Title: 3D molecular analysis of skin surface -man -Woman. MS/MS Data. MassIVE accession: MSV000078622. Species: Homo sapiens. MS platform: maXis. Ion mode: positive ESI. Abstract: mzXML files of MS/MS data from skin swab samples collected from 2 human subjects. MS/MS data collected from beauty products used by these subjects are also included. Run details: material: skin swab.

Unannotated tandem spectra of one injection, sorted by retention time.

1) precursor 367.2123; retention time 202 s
{"mz_values": [88.039, 88.098, 108.887, 135.048, 155.091, 181.063, 183.237, 186.033, 193.117, 201.088, 202.083, 207.151, 228.106, 229.099, 250.848, 263.003, 270.044, 295.138, 295.165, 299.076, 319.184, 333.199, 339.100, 352.396, 365.137, 365.197, 365.241, 367.210],
 "intensity_values": [14, 10, 9, 14, 15, 12, 10, 11, 8, 15, 9, 10, 12, 12, 10, 12, 9, 8, 9, 11, 12, 11, 14, 10, 100, 10, 9, 44]}

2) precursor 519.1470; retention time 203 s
{"mz_values": [151.040, 167.060, 189.088, 212.113, 219.097, 242.090, 261.104, 267.147, 278.139, 279.149, 291.113, 292.916, 306.187, 313.034, 344.150, 351.168, 357.150, 358.124, 379.016, 417.155, 424.472, 437.170, 482.098, 484.228, 489.987, 501.861, 517.190, 519.146],
 "intensity_values": [30, 20, 24, 22, 23, 22, 26, 18, 18, 18, 19, 20, 22, 21, 18, 21, 20, 20, 23, 26, 23, 27, 27, 19, 25, 20, 21, 100]}

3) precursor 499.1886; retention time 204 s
{"mz_values": [97.025, 115.852, 153.055, 167.067, 181.050, 197.120, 199.058, 204.970, 209.150, 213.053, 233.083, 284.159, 284.989, 295.089, 295.151, 303.071, 315.119, 325.088, 343.100, 355.095, 379.066, 396.158, 421.153, 423.091, 453.076, 481.137, 485.148, 499.192],
 "intensity_values": [18, 19, 22, 17, 100, 16, 23, 15, 15, 17, 18, 17, 17, 17, 19, 17, 15, 32, 33, 14, 14, 16, 14, 22, 16, 19, 19, 30]}

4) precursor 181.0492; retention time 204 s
{"mz_values": [97.066, 110.036, 113.097, 123.005, 138.033, 138.912, 140.946, 141.955, 165.085, 181.049],
 "intensity_values": [27, 20, 24, 46, 46, 21, 22, 21, 19, 100]}

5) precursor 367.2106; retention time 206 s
{"mz_values": [128.128, 131.950, 145.866, 171.068, 174.993, 189.086, 196.880, 207.139, 219.141, 228.999, 235.093, 236.147, 239.145, 267.137, 283.117, 290.092, 295.137, 300.054, 307.369, 321.136, 335.769, 344.095, 349.204, 357.131, 359.078, 364.138, 365.135, 367.207],
 "intensity_values": [19, 24, 14, 19, 14, 16, 25, 14, 19, 14, 16, 24, 24, 18, 17, 16, 20, 15, 15, 18, 15, 21, 26, 19, 14, 20, 100, 85]}

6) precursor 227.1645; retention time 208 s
{"mz_values": [98.000, 105.068, 107.085, 109.103, 119.086, 123.083, 123.111, 125.098, 127.114, 129.056, 133.098, 149.129, 151.062, 151.111, 159.137, 167.070, 167.134, 189.121, 193.155, 205.076, 206.020, 207.107, 207.137, 209.154, 210.156, 225.112, 225.145, 225.226],
 "intensity_values": [17, 24, 26, 29, 19, 24, 26, 27, 34, 25, 23, 35, 28, 24, 34, 17, 30, 22, 24, 16, 24, 36, 21, 100, 19, 60, 43, 30]}

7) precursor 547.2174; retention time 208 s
{"mz_values": [131.053, 169.052, 207.022, 207.067, 214.759, 243.154, 254.899, 269.181, 276.982, 284.321, 295.291, 297.175, 305.130, 343.117, 357.063, 381.352, 391.198, 416.099, 484.137, 492.338, 508.527, 518.508, 522.590, 529.268, 537.196, 545.193, 545.273, 547.214],
 "intensity_values": [19, 21, 15, 24, 18, 15, 19, 16, 16, 17, 16, 19, 20, 17, 17, 15, 18, 20, 16, 18, 23, 30, 15, 23, 22, 38, 18, 100]}

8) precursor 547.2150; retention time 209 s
{"mz_values": [90.995, 92.019, 151.111, 170.039, 225.268, 235.072, 265.143, 267.161, 268.173, 279.119, 282.093, 285.132, 301.134, 307.149, 329.092, 332.121, 335.055, 337.098, 381.092, 397.109, 415.223, 453.149, 463.177, 473.987, 526.995, 545.160, 545.205, 547.208],
 "intensity_values": [19, 14, 14, 14, 12, 17, 13, 32, 19, 19, 13, 13, 13, 26, 13, 15, 15, 15, 16, 12, 17, 12, 13, 15, 19, 15, 18, 100]}

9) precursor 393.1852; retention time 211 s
{"mz_values": [137.063, 149.020, 158.994, 167.029, 167.071, 183.134, 196.983, 202.083, 211.082, 223.104, 247.039, 275.124, 282.134, 294.222, 294.321, 310.136, 311.174, 319.092, 325.078, 325.215, 336.258, 345.133, 350.076, 352.202, 356.409, 361.148, 391.135, 393.183],
 "intensity_values": [11, 26, 12, 12, 12, 8, 11, 7, 9, 14, 12, 13, 12, 12, 16, 13, 14, 11, 9, 11, 9, 11, 11, 10, 7, 13, 7, 100]}

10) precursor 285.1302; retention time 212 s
{"mz_values": [94.095, 103.076, 121.027, 121.068, 122.128, 127.074, 136.988, 143.999, 165.092, 166.125, 189.129, 198.065, 221.040, 223.131, 229.129, 245.082, 267.131, 283.144, 285.131],
 "intensity_values": [11, 17, 21, 14, 14, 13, 10, 15, 12, 15, 16, 15, 4, 11, 13, 17, 15, 32, 100]}

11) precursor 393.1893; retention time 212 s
{"mz_values": [114.130, 134.025, 150.034, 167.016, 168.075, 179.068, 183.069, 189.020, 192.937, 193.083, 209.048, 211.088, 222.276, 249.095, 255.135, 268.163, 268.848, 270.996, 279.169, 306.121, 310.016, 315.119, 330.190, 356.973, 357.236, 359.259, 373.676, 393.188],
 "intensity_values": [8, 12, 9, 8, 8, 9, 11, 11, 13, 7, 7, 9, 9, 8, 7, 7, 7, 7, 7, 9, 8, 8, 7, 7, 7, 7, 11, 100]}

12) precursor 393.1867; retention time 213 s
{"mz_values": [107.046, 140.890, 149.029, 181.216, 185.127, 193.119, 195.068, 211.059, 211.093, 231.067, 235.099, 260.134, 264.130, 268.202, 285.120, 301.055, 306.309, 310.104, 351.116, 357.172, 357.266, 360.267, 373.091, 373.145, 375.062, 377.208, 384.913, 393.189],
 "intensity_values": [12, 8, 8, 11, 12, 11, 13, 10, 9, 10, 10, 8, 9, 10, 11, 10, 13, 10, 14, 9, 14, 20, 10, 10, 12, 12, 11, 100]}

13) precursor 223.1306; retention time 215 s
{"mz_values": [109.103, 121.057, 132.046, 133.064, 141.955, 154.146, 177.097, 178.105, 179.068, 183.056, 205.127, 207.136, 209.025, 209.094, 211.059, 221.117, 223.127],
 "intensity_values": [35, 31, 14, 41, 20, 11, 38, 21, 33, 38, 33, 24, 29, 18, 40, 31, 100]}

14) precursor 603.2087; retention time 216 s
{"mz_values": [140.040, 147.043, 182.061, 197.083, 200.068, 249.061, 253.034, 277.144, 287.076, 293.149, 307.142, 317.164, 360.105, 363.174, 365.115, 394.073, 403.133, 415.164, 425.118, 440.105, 442.133, 462.179, 464.510, 499.705, 522.326, 531.170, 533.130, 603.205],
 "intensity_values": [11, 11, 11, 26, 13, 13, 11, 11, 12, 16, 11, 10, 14, 20, 11, 11, 13, 13, 11, 14, 11, 11, 14, 11, 10, 19, 12, 100]}

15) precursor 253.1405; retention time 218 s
{"mz_values": [105.035, 113.059, 135.082, 141.050, 153.092, 155.101, 187.118, 191.070, 201.074, 207.101, 219.103, 227.058, 235.133, 237.121, 237.165, 243.747, 251.119, 251.159, 253.138],
 "intensity_values": [42, 22, 29, 33, 39, 33, 34, 23, 36, 41, 31, 37, 29, 23, 19, 16, 24, 23, 100]}

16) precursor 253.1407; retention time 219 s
{"mz_values": [79.016, 92.957, 112.020, 119.081, 124.134, 136.090, 163.111, 167.093, 169.119, 170.127, 172.075, 179.066, 182.099, 190.993, 193.111, 210.077, 219.212, 226.129, 229.071, 233.159, 233.926, 235.090, 235.136, 249.212, 251.082, 251.121, 251.157, 253.142],
 "intensity_values": [27, 25, 16, 15, 18, 17, 16, 15, 16, 15, 10, 9, 28, 8, 16, 19, 9, 22, 18, 15, 24, 26, 20, 20, 16, 13, 15, 100]}

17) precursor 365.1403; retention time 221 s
{"mz_values": [95.086, 96.862, 131.085, 137.056, 138.069, 229.005, 231.131, 237.093, 248.129, 251.037, 251.126, 253.088, 255.068, 258.093, 267.811, 270.989, 271.098, 275.189, 302.323, 303.168, 319.134, 321.118, 331.208, 347.159, 348.164, 350.240, 363.224, 365.135],
 "intensity_values": [9, 11, 10, 10, 8, 10, 9, 10, 9, 9, 10, 9, 11, 9, 7, 9, 8, 9, 9, 9, 11, 8, 8, 8, 10, 8, 13, 100]}

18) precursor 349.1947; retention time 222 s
{"mz_values": [93.120, 125.011, 137.058, 185.217, 239.142, 242.291, 243.877, 245.203, 260.137, 265.130, 267.157, 293.181, 298.704, 305.182, 307.252, 311.142, 315.016, 327.163, 329.077, 329.189, 330.154, 331.157, 331.197, 333.054, 333.110, 347.117, 347.183, 347.256],
 "intensity_values": [100, 44, 67, 59, 62, 47, 42, 35, 58, 38, 42, 39, 53, 47, 56, 50, 71, 41, 76, 59, 52, 44, 56, 62, 52, 74, 42, 56]}

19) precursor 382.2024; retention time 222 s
{"mz_values": [91.924, 131.005, 132.087, 154.005, 155.076, 157.105, 186.060, 197.095, 203.091, 204.051, 248.151, 250.149, 251.138, 260.279, 263.148, 265.980, 267.157, 281.074, 320.102, 320.159, 321.179, 325.154, 339.217, 347.111, 352.176, 363.179, 365.184, 372.089],
 "intensity_values": [64, 69, 67, 77, 59, 97, 84, 70, 57, 77, 52, 54, 100, 56, 69, 70, 54, 59, 84, 64, 57, 59, 54, 80, 56, 64, 61, 62]}

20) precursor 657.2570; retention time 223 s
{"mz_values": [131.053, 140.045, 151.038, 181.048, 199.058, 205.084, 226.165, 290.068, 293.174, 297.158, 307.121, 343.104, 345.222, 347.029, 363.193, 365.122, 377.154, 377.216, 384.206, 431.141, 486.232, 492.678, 523.291, 555.980, 596.188, 606.010, 654.372, 655.273],
 "intensity_values": [42, 30, 31, 100, 56, 31, 32, 34, 39, 29, 27, 99, 37, 27, 31, 34, 26, 32, 32, 28, 26, 28, 28, 32, 30, 31, 28, 28]}

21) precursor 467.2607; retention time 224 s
{"mz_values": [107.085, 143.076, 151.038, 153.072, 177.050, 193.047, 222.944, 225.148, 233.089, 265.140, 267.156, 281.128, 283.073, 290.129, 296.119, 307.718, 312.056, 395.124, 403.208, 409.214, 417.131, 419.129, 429.217, 433.296, 445.159, 465.293, 465.669, 467.261],
 "intensity_values": [24, 39, 29, 39, 33, 30, 30, 31, 24, 27, 27, 26, 29, 34, 46, 24, 37, 37, 27, 25, 27, 30, 38, 25, 26, 34, 31, 100]}

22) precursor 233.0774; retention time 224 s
{"mz_values": [99.990, 129.160, 143.949, 144.032, 145.978, 173.063, 211.030, 231.019, 231.070, 231.101, 233.077],
 "intensity_values": [12, 8, 3, 12, 7, 8, 8, 11, 7, 21, 100]}

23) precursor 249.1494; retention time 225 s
{"mz_values": [114.950, 115.959, 126.129, 130.157, 137.098, 147.094, 149.092, 159.085, 161.051, 163.106, 181.119, 191.105, 212.133, 229.038, 229.117],
 "intensity_values": [51, 82, 82, 56, 27, 31, 78, 87, 69, 75, 53, 65, 71, 100, 40]}

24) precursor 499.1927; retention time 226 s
{"mz_values": [127.063, 151.031, 153.056, 159.087, 161.099, 169.039, 169.056, 185.103, 199.075, 208.097, 211.070, 224.143, 233.086, 242.983, 267.105, 291.117, 293.168, 301.172, 348.243, 385.167, 388.106, 409.488, 457.396, 478.121, 481.286, 497.235, 497.278, 499.194],
 "intensity_values": [11, 12, 18, 11, 19, 12, 13, 11, 15, 12, 13, 11, 14, 12, 11, 13, 13, 11, 10, 12, 16, 12, 12, 14, 12, 11, 12, 100]}

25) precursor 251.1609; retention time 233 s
{"mz_values": [102.028, 105.035, 108.053, 112.930, 124.087, 131.044, 134.974, 151.089, 155.086, 163.076, 189.127, 192.045, 203.151, 210.115, 221.114, 223.057, 231.140, 235.170, 236.175, 236.940, 242.087, 249.108, 249.148, 251.160],
 "intensity_values": [12, 21, 13, 17, 19, 19, 11, 24, 19, 13, 23, 26, 20, 9, 14, 9, 9, 15, 17, 4, 23, 16, 49, 100]}

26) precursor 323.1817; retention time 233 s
{"mz_values": [107.085, 109.065, 109.101, 110.019, 125.099, 137.065, 142.073, 155.056, 163.106, 194.130, 207.105, 211.062, 227.058, 243.104, 249.140, 251.079, 261.147, 261.182, 262.154, 263.122, 279.113, 285.272, 287.157, 287.289, 314.335, 321.115, 321.157, 323.185],
 "intensity_values": [27, 20, 23, 20, 26, 28, 19, 23, 26, 25, 19, 18, 19, 27, 17, 21, 29, 22, 24, 19, 20, 25, 17, 21, 25, 19, 27, 100]}

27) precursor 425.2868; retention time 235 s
{"mz_values": [109.065, 150.059, 172.049, 183.043, 194.122, 205.047, 215.179, 252.130, 262.009, 267.160, 281.101, 293.171, 305.144, 319.725, 381.119, 382.990, 393.283, 396.265, 408.103, 409.125, 409.673, 410.185, 411.141, 414.080, 418.677, 420.414, 423.197, 423.244],
 "intensity_values": [32, 26, 21, 29, 21, 36, 24, 31, 24, 23, 24, 21, 22, 21, 21, 26, 35, 25, 24, 23, 29, 23, 22, 24, 24, 26, 100, 21]}

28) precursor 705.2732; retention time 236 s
{"mz_values": [103.050, 125.143, 137.056, 138.067, 163.081, 181.050, 182.051, 199.063, 225.077, 262.073, 306.177, 343.103, 343.151, 344.117, 345.176, 351.216, 369.207, 377.151, 389.193, 399.146, 409.222, 409.665, 424.250, 435.184, 483.165, 554.231, 647.962, 705.274],
 "intensity_values": [24, 20, 21, 22, 23, 100, 22, 49, 19, 23, 20, 61, 19, 25, 31, 19, 20, 19, 20, 19, 19, 19, 20, 21, 21, 22, 34, 21]}

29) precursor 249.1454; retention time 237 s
{"mz_values": [135.050, 163.946, 169.091, 171.115, 179.114, 188.121, 188.993, 190.097, 194.036, 211.134, 212.006, 213.044, 215.968, 217.081, 229.069, 232.085, 238.109, 247.131, 249.147],
 "intensity_values": [14, 17, 15, 19, 16, 18, 15, 12, 9, 15, 6, 6, 14, 23, 12, 13, 3, 15, 100]}

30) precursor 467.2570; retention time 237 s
{"mz_values": [123.078, 125.091, 143.088, 165.054, 183.978, 194.089, 196.958, 205.016, 218.085, 230.200, 289.113, 290.167, 291.144, 333.203, 340.116, 375.171, 385.159, 413.250, 414.655, 435.205, 444.245, 447.064, 449.241, 456.706, 464.120, 465.158, 465.250, 467.260],
 "intensity_values": [31, 18, 25, 30, 20, 25, 21, 19, 24, 19, 23, 23, 22, 24, 18, 18, 21, 21, 20, 17, 25, 21, 28, 20, 31, 44, 48, 100]}

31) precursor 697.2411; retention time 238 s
{"mz_values": [204.032, 217.063, 233.020, 245.041, 286.945, 289.100, 289.161, 303.082, 337.193, 349.176, 351.212, 352.991, 353.196, 354.196, 355.118, 365.186, 383.220, 409.206, 438.904, 439.196, 510.027, 567.220, 574.701, 653.672, 654.210, 662.134, 695.248, 697.242],
 "intensity_values": [19, 32, 21, 22, 20, 29, 25, 21, 19, 22, 27, 21, 47, 23, 19, 22, 19, 21, 25, 19, 20, 21, 24, 23, 20, 30, 36, 100]}

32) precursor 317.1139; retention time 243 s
{"mz_values": [107.050, 131.021, 135.055, 149.063, 151.050, 159.002, 167.024, 182.997, 185.043, 192.095, 227.055, 229.087, 240.233, 242.090, 249.030, 249.080, 251.093, 265.105, 279.219, 282.090, 283.174, 284.173, 291.044, 300.152, 306.745, 307.977, 315.174, 317.116],
 "intensity_values": [12, 9, 8, 13, 13, 8, 11, 7, 12, 10, 7, 12, 7, 10, 9, 9, 10, 7, 7, 9, 8, 7, 16, 10, 9, 8, 8, 100]}

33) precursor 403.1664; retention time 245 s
{"mz_values": [139.076, 143.112, 171.113, 193.980, 209.080, 220.135, 227.142, 231.136, 233.159, 234.084, 245.136, 258.138, 296.079, 307.157, 316.107, 317.118, 318.118, 341.199, 351.105, 365.275, 373.169, 375.136, 383.154, 384.094, 384.203, 401.156, 401.191, 401.215],
 "intensity_values": [31, 40, 31, 39, 46, 33, 31, 85, 36, 31, 69, 34, 36, 32, 35, 100, 36, 32, 32, 40, 31, 43, 36, 32, 31, 87, 32, 82]}

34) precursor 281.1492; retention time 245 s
{"mz_values": [81.116, 107.051, 108.051, 133.096, 138.104, 141.072, 147.104, 153.068, 155.086, 160.078, 163.109, 181.058, 181.125, 189.121, 191.160, 197.058, 198.063, 200.877, 201.164, 211.076, 211.094, 225.092, 227.175, 247.249, 248.079, 263.132, 279.119, 281.151],
 "intensity_values": [40, 69, 31, 38, 37, 35, 30, 32, 28, 31, 29, 32, 38, 31, 34, 56, 59, 35, 42, 31, 28, 33, 37, 34, 36, 33, 31, 100]}

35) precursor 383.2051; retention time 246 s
{"mz_values": [95.086, 107.091, 123.042, 133.100, 142.071, 151.072, 153.023, 187.099, 195.102, 209.071, 225.136, 228.106, 251.088, 254.172, 269.135, 281.075, 289.205, 296.137, 311.153, 329.067, 345.167, 347.185, 347.218, 367.168, 376.158, 381.185, 381.227, 383.204],
 "intensity_values": [24, 32, 52, 21, 24, 26, 24, 25, 29, 22, 21, 25, 21, 30, 23, 23, 27, 29, 25, 21, 23, 25, 25, 43, 28, 37, 28, 100]}

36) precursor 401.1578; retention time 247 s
{"mz_values": [97.039, 133.098, 144.841, 159.082, 167.073, 171.136, 202.083, 213.070, 221.055, 229.057, 248.070, 267.196, 271.121, 279.203, 283.114, 295.110, 297.073, 300.165, 308.107, 325.122, 331.121, 339.126, 370.134, 375.196, 390.171, 399.200, 399.310, 401.154],
 "intensity_values": [35, 37, 37, 54, 35, 34, 42, 35, 41, 38, 38, 37, 46, 32, 34, 32, 35, 38, 32, 33, 33, 41, 42, 32, 36, 52, 39, 100]}

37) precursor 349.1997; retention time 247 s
{"mz_values": [102.864, 113.105, 129.049, 129.090, 163.078, 167.068, 167.088, 171.884, 203.097, 205.085, 209.083, 211.131, 227.757, 233.068, 233.956, 250.140, 262.112, 263.167, 326.652, 331.193, 333.207, 341.093, 342.418, 343.309, 346.992, 347.144, 347.182, 349.198],
 "intensity_values": [9, 6, 12, 10, 14, 12, 10, 13, 13, 6, 5, 10, 8, 10, 10, 14, 8, 5, 10, 14, 8, 8, 15, 7, 9, 6, 15, 100]}

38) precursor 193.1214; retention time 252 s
{"mz_values": [108.117, 118.041, 121.880, 135.052, 135.112, 136.958, 147.147, 149.961, 150.989, 155.029, 161.061, 171.115, 193.122],
 "intensity_values": [17, 18, 18, 19, 23, 10, 5, 19, 15, 18, 18, 22, 100]}

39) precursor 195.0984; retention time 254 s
{"mz_values": [97.101, 131.001, 133.062, 133.100, 135.055, 137.056, 137.098, 138.856, 139.088, 149.044, 151.107, 154.980, 175.082, 177.127, 179.143, 193.095, 195.098],
 "intensity_values": [14, 18, 15, 13, 10, 15, 16, 10, 6, 16, 16, 13, 20, 19, 15, 15, 100]}

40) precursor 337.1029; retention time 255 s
{"mz_values": [161.097, 191.136, 194.089, 207.096, 221.141, 224.090, 225.143, 258.762, 262.112, 277.204, 286.106, 303.193, 309.124, 317.200, 335.139, 335.182, 337.100],
 "intensity_values": [25, 22, 21, 18, 7, 8, 26, 12, 27, 16, 24, 17, 14, 25, 19, 95, 100]}

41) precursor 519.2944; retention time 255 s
{"mz_values": [209.100, 221.123, 222.130, 225.113, 252.146, 252.933, 301.076, 312.165, 325.165, 332.136, 340.061, 385.222, 396.099, 398.110, 404.937, 418.152, 437.113, 448.694, 461.209, 461.243, 480.483, 489.481, 499.297, 501.002, 501.309, 510.140, 512.201, 517.212],
 "intensity_values": [95, 80, 93, 76, 95, 75, 71, 93, 88, 90, 92, 85, 76, 73, 86, 83, 78, 76, 76, 86, 90, 100, 68, 83, 88, 88, 80, 68]}

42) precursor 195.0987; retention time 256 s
{"mz_values": [124.949, 135.047, 154.962, 161.058, 163.035, 185.087, 186.074, 193.080, 195.099],
 "intensity_values": [17, 34, 29, 43, 36, 34, 42, 42, 100]}

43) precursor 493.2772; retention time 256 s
{"mz_values": [127.040, 129.072, 141.088, 149.092, 166.138, 175.069, 175.154, 185.076, 185.095, 193.011, 197.100, 199.109, 217.148, 237.106, 252.032, 265.144, 285.046, 293.676, 319.152, 321.197, 331.204, 351.127, 357.105, 389.040, 389.134, 413.117, 475.231, 493.273],
 "intensity_values": [31, 31, 31, 28, 30, 27, 39, 35, 34, 35, 28, 39, 32, 27, 41, 29, 28, 35, 31, 40, 31, 39, 31, 31, 41, 27, 39, 100]}

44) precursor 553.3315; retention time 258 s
{"mz_values": [137.065, 163.088, 167.067, 167.101, 172.140, 196.073, 216.170, 231.016, 234.130, 283.067, 301.134, 306.268, 337.109, 338.195, 343.088, 365.024, 399.130, 412.093, 425.120, 445.668, 461.080, 494.204, 498.194, 534.321, 536.343, 536.513, 551.322, 553.326],
 "intensity_values": [24, 26, 31, 27, 31, 25, 28, 27, 28, 22, 30, 27, 29, 26, 26, 24, 27, 25, 22, 25, 26, 30, 25, 34, 27, 24, 100, 59]}

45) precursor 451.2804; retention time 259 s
{"mz_values": [121.066, 139.036, 167.071, 181.061, 187.118, 201.133, 208.097, 209.079, 211.094, 227.148, 228.076, 228.097, 238.087, 255.265, 275.147, 276.181, 295.179, 305.168, 309.162, 360.052, 394.116, 415.211, 430.224, 431.211, 431.244, 432.243, 449.250, 449.306],
 "intensity_values": [46, 38, 41, 50, 44, 47, 41, 36, 37, 39, 40, 41, 47, 38, 39, 48, 38, 47, 41, 37, 56, 45, 40, 37, 37, 41, 100, 47]}

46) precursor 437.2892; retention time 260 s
{"mz_values": [130.159, 133.064, 176.056, 182.975, 184.070, 198.124, 208.077, 217.148, 229.123, 231.164, 235.093, 235.167, 237.106, 271.708, 280.121, 285.033, 301.069, 309.169, 332.266, 333.112, 381.179, 382.656, 384.238, 418.254, 434.259, 435.234, 435.275, 437.285],
 "intensity_values": [16, 13, 14, 11, 14, 11, 14, 16, 18, 12, 18, 13, 11, 12, 11, 10, 18, 15, 12, 13, 13, 14, 12, 12, 12, 29, 49, 100]}

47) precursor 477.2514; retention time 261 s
{"mz_values": [105.072, 109.069, 117.096, 131.085, 167.006, 205.050, 205.122, 227.124, 238.103, 239.068, 250.155, 251.126, 251.162, 279.161, 283.148, 291.232, 304.164, 308.138, 333.828, 357.191, 383.158, 439.146, 443.230, 443.280, 459.189, 461.247, 475.274, 475.348],
 "intensity_values": [64, 60, 51, 60, 75, 60, 57, 64, 68, 57, 61, 65, 100, 55, 55, 52, 58, 61, 53, 53, 53, 52, 56, 57, 57, 52, 91, 56]}

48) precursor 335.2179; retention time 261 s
{"mz_values": [125.870, 137.070, 147.116, 149.056, 183.797, 187.074, 208.108, 211.079, 212.107, 216.849, 228.085, 242.183, 256.746, 270.957, 277.172, 278.036, 278.193, 283.747, 294.140, 314.106, 315.045, 315.190, 317.207, 320.142, 333.169, 333.197, 333.204, 335.219],
 "intensity_values": [10, 7, 8, 7, 8, 10, 3, 7, 10, 8, 12, 7, 7, 10, 12, 7, 8, 4, 8, 6, 4, 5, 13, 10, 5, 10, 9, 100]}

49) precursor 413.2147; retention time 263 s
{"mz_values": [77.970, 104.876, 114.007, 157.015, 161.099, 184.089, 185.100, 198.065, 199.100, 202.077, 222.109, 225.101, 229.132, 233.093, 240.128, 249.124, 252.105, 264.119, 277.217, 305.165, 335.262, 377.197, 383.992, 387.283, 397.177, 399.238, 411.186, 413.213],
 "intensity_values": [10, 9, 9, 12, 9, 9, 9, 10, 16, 16, 11, 9, 12, 14, 10, 9, 17, 10, 10, 11, 13, 11, 13, 10, 11, 11, 9, 100]}

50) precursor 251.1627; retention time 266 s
{"mz_values": [149.002, 162.099, 179.801, 193.122, 204.068, 205.039, 207.879, 209.005, 215.062, 217.122, 230.136, 232.938, 233.151, 234.145, 235.163, 235.253, 236.144, 237.265, 244.114, 249.105, 249.146, 251.162],
 "intensity_values": [7, 8, 6, 9, 9, 7, 7, 9, 3, 8, 6, 6, 9, 4, 6, 6, 7, 9, 8, 6, 11, 100]}

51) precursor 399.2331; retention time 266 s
{"mz_values": [108.090, 132.995, 135.082, 143.110, 152.045, 152.116, 161.084, 167.065, 177.124, 200.127, 209.083, 215.123, 218.903, 227.052, 243.129, 251.195, 261.213, 271.173, 279.239, 293.216, 361.197, 362.276, 363.231, 365.195, 382.255, 383.142, 383.209, 399.236],
 "intensity_values": [23, 26, 17, 20, 24, 24, 28, 19, 19, 24, 30, 27, 19, 21, 28, 12, 24, 24, 25, 20, 22, 18, 20, 15, 16, 19, 23, 100]}
